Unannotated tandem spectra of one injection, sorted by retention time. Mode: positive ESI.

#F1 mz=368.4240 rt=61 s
159.122,11  162.133,11  249.078,11  253.961,10  283.191,10  283.268,10  301.208,14  318.842,12  321.125,10  322.314,15  323.224,10  324.327,189  325.328,73  335.319,12  356.080,11  356.850,11  366.414,11  368.424,1000

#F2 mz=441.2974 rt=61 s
122.098,73  184.893,97  244.118,72  275.108,68  278.110,113  287.974,68  297.186,77  305.209,68  315.754,92  321.902,83  357.148,152  371.159,520  372.162,133  374.162,83  406.721,83  423.197,75  438.240,162  441.295,1000

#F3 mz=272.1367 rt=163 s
89.952,34  107.084,43  160.130,39  160.912,34  177.128,32  187.983,34  195.103,35  198.061,35  202.015,44  203.078,35  212.879,34  220.067,36  225.220,34  231.048,38  233.068,43  233.123,64  254.063,34  272.137,1000

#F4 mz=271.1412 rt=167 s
84.901,94  134.997,96  137.060,115  148.080,102  155.152,115  163.075,104  173.116,102  182.080,104  187.142,92  191.064,102  191.143,110  193.103,102  195.098,233  225.082,106  231.072,98  232.958,100  254.158,102  271.141,1000

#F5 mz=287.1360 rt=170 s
66.975,58  141.074,58  141.095,57  168.069,72  187.129,56  202.140,57  205.059,58  211.092,69  225.217,70  228.072,61  230.105,65  233.117,70  255.125,63  267.142,64  285.085,80  285.156,72  285.302,73  287.136,1000

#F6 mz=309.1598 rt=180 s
105.070,40  119.073,66  120.081,120  127.050,96  130.066,42  134.096,280  151.082,29  162.089,39  189.099,38  205.099,36  218.100,68  222.125,37  230.960,48  231.081,30  281.163,95  282.163,34  289.215,30  309.160,1000

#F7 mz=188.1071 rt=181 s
103.053,81  105.071,1000  106.075,62  106.120,70  125.955,60  127.093,62  132.051,57  134.974,64  136.960,58  145.103,65  153.193,65  160.115,61  163.113,71  170.072,68  174.090,70  182.100,62  186.103,124  188.107,593

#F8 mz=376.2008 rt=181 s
95.023,92  105.072,109  131.084,92  146.099,92  163.039,109  165.068,96  188.105,213  190.126,107  203.160,100  223.108,96  225.128,98  242.112,92  337.129,100  359.223,107  363.070,98  374.198,196  374.258,105  376.203,1000

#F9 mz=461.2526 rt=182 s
190.121,11  198.975,5  229.132,35  242.018,6  242.116,144  243.118,22  244.017,6  255.111,13  331.203,6  383.092,37  384.094,6  385.092,26  429.213,5  459.140,6  459.190,5  461.254,1000

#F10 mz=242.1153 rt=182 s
97.044,58  115.024,42  117.028,46  133.059,37  152.047,42  162.973,78  170.108,40  180.176,64  180.979,43  190.029,49  195.178,40  198.969,36  202.126,39  205.076,43  209.143,38  226.186,37  239.042,43  242.116,1000

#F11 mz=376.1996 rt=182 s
92.053,71  113.070,101  113.094,65  149.097,68  161.094,62  175.113,110  199.115,62  239.101,139  287.168,63  313.172,66  326.141,66  331.185,89  333.167,65  337.652,74  342.193,127  354.782,65  374.188,76  376.200,1000

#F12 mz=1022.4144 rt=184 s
155.125,28  271.017,32  342.204,35  404.187,44  405.199,31  461.664,32  795.312,31  924.450,110  925.459,50  926.451,44  928.437,45  931.489,30  942.457,1000  943.463,389  944.462,160  981.458,31  1003.158,29  1007.479,29

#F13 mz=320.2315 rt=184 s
105.070,133  122.098,149  138.055,79  164.078,95  169.014,80  184.939,92  190.122,1000  191.128,108  207.150,450  233.129,757  234.127,133  238.052,102  246.194,95  264.170,103  273.131,85  302.285,141  318.306,85  320.227,307

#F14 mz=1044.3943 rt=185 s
371.230,115  919.664,104  931.307,113  942.454,154  943.456,172  946.428,135  947.435,109  961.452,108  964.442,531  965.440,307  966.464,171  1026.381,131  1027.385,109  1039.379,140  1040.360,215  1041.385,162  1042.365,198  1044.389,1000

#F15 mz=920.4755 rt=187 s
125.094,500  214.091,520  215.135,559  221.001,510  221.087,500  264.135,500  302.147,490  376.198,1000  401.225,510  441.182,471  506.085,569  553.284,490  605.259,569  693.549,500  725.257,559  790.000,598  903.303,500  917.372,529

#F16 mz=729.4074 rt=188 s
130.067,57  135.101,53  170.095,54  292.129,73  301.144,88  372.716,57  376.199,1000  377.201,361  379.207,60  395.216,54  412.130,52  428.098,53  546.671,60  550.288,53  600.285,90  700.406,65  707.858,55  727.368,133

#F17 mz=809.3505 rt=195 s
167.069,76  302.145,76  311.223,81  347.213,79  393.252,75  465.192,108  510.253,78  535.187,87  536.048,79  537.145,76  541.244,75  653.340,82  791.339,256  792.347,157  793.346,141  805.273,106  807.273,106  809.351,1000

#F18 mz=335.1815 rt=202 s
109.068,75  143.090,65  168.094,70  169.104,61  170.929,68  177.130,70  181.102,94  185.095,90  193.120,90  199.109,67  212.922,62  257.063,61  287.143,62  297.186,91  299.197,85  315.197,120  333.202,339  335.183,1000

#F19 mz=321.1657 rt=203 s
123.079,83  164.078,93  164.971,103  170.992,78  184.087,79  209.153,139  227.102,84  231.106,79  240.065,101  240.987,162  245.084,88  247.210,106  286.143,78  292.205,89  296.086,78  319.140,118  319.188,185  321.167,1000

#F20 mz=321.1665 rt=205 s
99.042,72  115.965,69  134.069,75  134.098,77  136.130,77  161.104,83  163.141,72  195.982,72  209.153,138  248.009,94  263.101,90  271.197,70  281.102,70  290.137,73  301.221,96  303.226,70  319.185,206  321.170,1000

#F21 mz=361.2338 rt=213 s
125.103,68  147.118,66  192.112,70  198.069,76  241.133,73  253.204,66  257.191,65  264.112,69  267.125,73  281.238,83  282.256,70  286.313,81  302.192,73  317.113,76  317.210,98  359.218,320  359.729,68  361.234,1000

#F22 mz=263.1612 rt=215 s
97.995,51  105.067,52  113.095,54  123.077,48  124.088,59  160.120,52  161.038,52  162.978,55  191.103,53  200.071,59  201.100,49  211.090,56  220.108,58  230.939,62  240.083,52  245.152,63  261.132,181  263.161,1000

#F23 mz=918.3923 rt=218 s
211.149,778  226.952,746  227.886,778  243.938,1000  278.157,762  279.134,952  342.059,793  382.213,825  418.245,793  427.087,793  438.173,857  511.301,778  546.075,730  677.975,889  742.337,746  790.258,778  833.282,762  854.768,857

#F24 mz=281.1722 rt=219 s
121.060,141  125.132,94  133.087,86  136.091,93  153.957,89  159.006,93  161.129,86  165.130,96  187.088,91  195.122,81  206.856,89  207.100,1000  208.104,104  232.114,86  264.167,83  279.122,152  279.187,105  281.172,214

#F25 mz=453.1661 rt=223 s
169.996,49  181.048,50  231.100,60  244.137,59  275.078,49  307.122,46  325.652,47  330.168,52  338.223,67  339.084,50  349.133,49  354.689,51  356.896,51  357.204,65  403.469,54  409.137,56  451.312,47  453.167,1000

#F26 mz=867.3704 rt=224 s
167.113,34  310.230,40  312.172,33  339.263,38  430.149,44  436.217,33  437.200,112  453.166,1000  453.218,86  454.171,216  455.173,196  455.290,35  455.391,33  456.167,128  503.197,44  599.271,33  609.630,43  777.220,34

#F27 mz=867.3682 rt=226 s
243.087,34  251.005,30  265.132,33  268.963,31  399.177,30  437.193,49  439.195,30  451.209,34  452.699,37  453.167,1000  453.250,51  454.172,204  455.170,155  456.171,44  480.118,34  555.412,33  679.278,31  722.345,31

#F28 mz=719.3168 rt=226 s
143.088,58  143.117,46  189.152,44  247.026,43  337.111,43  377.160,42  411.169,45  426.159,48  437.192,1000  438.200,79  460.370,65  463.173,109  471.816,59  606.226,63  610.967,48  701.337,50  717.704,46  719.327,104

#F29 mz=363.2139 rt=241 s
107.968,89  135.120,98  141.924,95  167.067,113  207.111,102  214.083,120  226.952,125  247.924,102  251.121,95  266.183,102  289.124,105  307.160,98  309.190,95  321.139,122  340.144,100  361.108,153  361.235,135  363.214,1000

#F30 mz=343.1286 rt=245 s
95.048,76  105.069,82  121.104,84  151.116,102  156.088,81  186.110,101  243.907,114  249.213,82  265.175,334  267.171,79  278.077,86  289.124,81  317.181,79  318.187,86  319.162,122  325.217,102  327.229,97  343.129,1000

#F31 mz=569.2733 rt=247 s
147.113,94  159.076,86  196.096,99  205.011,92  256.132,105  264.128,90  302.043,94  317.103,88  355.129,103  405.189,113  422.166,107  424.214,90  469.260,113  495.236,157  509.259,155  523.118,84  524.676,94  569.275,1000

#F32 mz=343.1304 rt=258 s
109.064,81  204.110,91  217.060,77  223.085,78  224.089,106  231.102,108  245.093,75  255.135,74  258.134,79  268.121,1000  269.122,134  277.132,87  290.118,343  291.142,74  297.131,73  327.142,77  341.200,112  343.132,692

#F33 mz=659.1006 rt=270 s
222.019,145  372.889,51  380.097,100  382.102,58  386.853,47  413.246,56  416.172,53  424.095,231  425.100,112  426.089,184  472.188,54  553.081,90  579.142,60  580.276,46  623.120,237  624.128,72  625.131,120  659.103,1000

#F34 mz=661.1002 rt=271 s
141.959,91  232.099,91  233.180,91  361.010,93  380.108,112  381.108,149  424.097,469  426.091,156  427.104,181  450.554,109  553.242,95  623.129,311  624.126,194  625.121,128  648.785,99  658.480,128  659.102,1000  661.099,992

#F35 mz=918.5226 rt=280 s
228.171,727  233.126,697  240.982,591  265.139,727  266.115,712  357.175,818  382.152,651  466.931,697  566.945,591  574.867,651  638.168,636  666.434,939  674.202,712  677.956,591  709.252,742  720.849,651  916.542,697  918.519,1000

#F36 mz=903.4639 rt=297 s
307.160,88  311.152,58  357.141,60  365.187,63  444.146,58  507.168,67  532.129,56  621.357,57  742.992,57  746.186,63  795.452,60  814.294,60  821.459,108  839.463,518  840.464,447  841.478,116  888.426,88  903.464,1000

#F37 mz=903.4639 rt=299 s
220.948,78  325.164,78  331.174,74  337.144,71  400.209,71  443.218,75  509.093,72  509.318,84  597.338,72  611.596,75  670.348,75  718.343,74  839.261,98  839.461,1000  840.473,353  841.465,192  889.446,104  903.465,949

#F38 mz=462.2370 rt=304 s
173.067,16  207.022,16  220.094,15  258.905,15  298.175,15  309.031,15  332.149,18  385.242,15  403.209,16  418.213,15  422.135,20  427.705,17  428.209,41  428.723,24  430.710,23  460.408,16  460.721,71  462.239,1000

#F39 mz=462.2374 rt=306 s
126.093,13  198.058,13  211.085,12  252.771,12  323.154,15  325.139,13  337.258,12  381.136,13  386.180,13  404.777,14  419.112,13  428.716,24  436.189,14  452.753,13  453.724,14  460.222,29  460.727,33  462.238,1000

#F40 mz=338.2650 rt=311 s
109.098,47  142.069,56  158.944,38  172.123,42  193.123,41  194.120,40  200.936,40  251.143,44  258.288,93  261.161,44  283.212,47  297.152,41  298.316,54  304.227,42  319.216,39  323.206,70  336.228,39  338.266,1000

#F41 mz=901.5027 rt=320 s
97.105,73  226.961,52  265.953,44  301.176,41  313.217,47  341.191,42  371.227,44  399.179,41  423.271,45  457.121,43  543.066,41  607.268,46  718.333,45  741.432,42  807.680,47  882.317,42  899.521,41  901.503,1000

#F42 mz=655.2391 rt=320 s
142.943,121  198.108,112  359.208,108  374.155,176  401.170,112  479.229,121  496.043,106  498.507,104  523.202,146  534.225,114  535.178,104  539.247,142  551.222,150  553.207,324  554.208,125  568.233,225  595.207,159  655.238,1000

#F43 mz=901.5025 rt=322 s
151.081,28  172.042,31  177.088,29  207.099,28  229.864,31  292.167,31  301.176,37  357.155,30  364.219,29  431.201,33  723.403,28  751.763,28  754.292,31  814.503,27  832.597,33  859.089,31  862.453,28  901.503,1000

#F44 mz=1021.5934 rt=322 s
154.108,70  288.170,78  305.049,86  536.158,68  572.130,76  685.427,80  694.261,66  706.348,81  784.348,70  799.543,68  838.857,68  845.406,97  862.020,71  873.088,68  900.421,64  935.508,76  1008.370,66  1021.594,1000

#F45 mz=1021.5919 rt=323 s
107.969,63  226.942,69  228.171,54  360.129,66  444.142,70  529.149,58  610.287,59  612.083,63  623.247,55  633.149,77  634.146,55  753.286,60  804.673,60  824.171,56  831.489,74  853.644,60  1019.773,56  1021.594,1000

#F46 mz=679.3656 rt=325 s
166.059,60  286.129,65  299.131,66  437.128,62  456.266,72  474.331,70  476.161,67  565.532,72  575.219,62  579.314,136  580.316,112  589.348,65  642.892,62  643.901,66  676.132,66  676.375,65  677.237,67  679.367,1000

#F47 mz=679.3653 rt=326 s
212.046,96  296.133,86  336.182,90  337.250,82  345.209,86  371.146,114  425.353,82  427.120,105  433.211,86  435.228,90  436.240,124  441.303,90  453.214,86  465.151,96  579.183,88  579.314,183  580.314,165  679.368,1000

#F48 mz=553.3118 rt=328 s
95.045,83  134.094,94  183.060,85  184.176,94  190.958,89  196.085,111  245.025,83  299.166,96  299.672,100  313.185,102  328.121,102  400.815,91  465.270,85  467.198,85  471.302,85  513.216,91  551.793,102  553.315,1000

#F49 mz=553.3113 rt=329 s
203.955,47  254.127,46  262.153,43  266.112,49  268.164,42  287.154,48  366.348,54  423.996,41  427.331,57  466.252,40  471.337,45  493.211,44  509.276,71  514.231,52  526.260,54  550.495,56  551.508,44  553.314,1000

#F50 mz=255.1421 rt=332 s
48.052,50  109.101,47  113.098,54  123.114,44  124.032,46  138.045,49  163.027,81  175.115,53  189.045,96  195.906,46  207.058,87  212.124,48  231.048,46  233.065,87  233.128,257  234.092,59  235.730,47  255.143,1000

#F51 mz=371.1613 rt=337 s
109.104,50  116.991,47  179.040,53  269.133,46  275.131,47  280.185,47  293.213,142  294.202,52  311.293,46  327.194,82  328.201,90  331.685,55  345.222,55  349.148,61  351.745,52  353.180,60  369.304,94  371.163,1000

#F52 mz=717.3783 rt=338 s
121.102,70  153.038,73  295.138,78  370.817,81  371.157,209  372.163,146  396.135,82  466.223,89  506.783,72  507.142,67  515.219,73  617.334,211  658.366,64  672.814,69  715.322,82  715.418,92  715.508,135  717.382,1000

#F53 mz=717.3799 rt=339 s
211.114,34  280.133,39  333.180,32  349.174,32  350.178,35  360.182,76  371.161,222  372.171,66  420.235,32  466.229,59  467.503,34  553.233,40  599.129,33  617.333,197  618.332,124  714.444,54  715.497,79  717.382,1000

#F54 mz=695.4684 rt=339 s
214.167,101  258.148,1000  259.153,136  341.215,84  371.164,289  372.166,121  393.165,73  437.894,78  438.259,668  439.263,121  461.113,78  483.296,117  605.471,78  606.398,76  623.431,83  635.439,110  692.470,78  695.472,501

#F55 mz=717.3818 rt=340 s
97.063,14  134.099,20  280.131,42  360.191,18  371.163,100  372.166,32  460.243,26  466.230,20  467.237,26  481.768,17  616.277,15  617.333,115  618.338,33  620.333,18  634.287,15  671.262,15  701.829,15  717.383,1000

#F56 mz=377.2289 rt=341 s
160.077,74  227.198,64  258.153,68  293.179,76  293.206,117  314.995,85  315.182,90  319.131,74  323.186,98  337.148,69  344.009,96  344.101,83  344.227,68  357.208,102  361.295,81  375.168,90  375.205,66  377.230,1000

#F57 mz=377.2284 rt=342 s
158.107,59  159.969,55  163.017,52  194.031,58  248.250,56  253.106,56  254.069,51  277.215,50  287.208,62  293.211,94  315.854,59  319.212,56  325.085,62  330.161,57  363.316,57  375.127,72  375.243,80  377.231,1000

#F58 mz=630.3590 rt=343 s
184.136,43  249.166,40  253.213,38  295.175,35  306.125,45  409.258,37  437.748,34  457.347,33  470.292,47  518.735,36  535.154,37  602.437,35  605.087,32  605.239,36  619.304,35  626.855,33  627.384,57  630.359,1000

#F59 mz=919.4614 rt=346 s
134.094,234  219.775,246  313.182,251  372.163,269  373.158,349  403.257,229  440.159,251  560.239,251  655.968,257  659.694,286  678.951,263  699.353,332  758.497,240  803.619,286  829.323,274  842.425,246  846.994,246  919.461,1000

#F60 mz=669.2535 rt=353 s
258.152,71  371.161,248  445.846,77  523.199,72  524.204,91  524.252,79  533.214,112  539.219,87  540.224,70  551.223,86  553.217,99  554.209,85  567.208,85  568.233,146  569.237,109  594.039,71  666.385,97  669.254,1000

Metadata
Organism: Cyanobacteria
Mass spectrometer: maXis
Preparation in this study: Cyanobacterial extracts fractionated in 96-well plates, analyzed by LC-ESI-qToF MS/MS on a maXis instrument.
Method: LC-ESI-qToF MS/MS, maXis
Study: Cyanobacteria
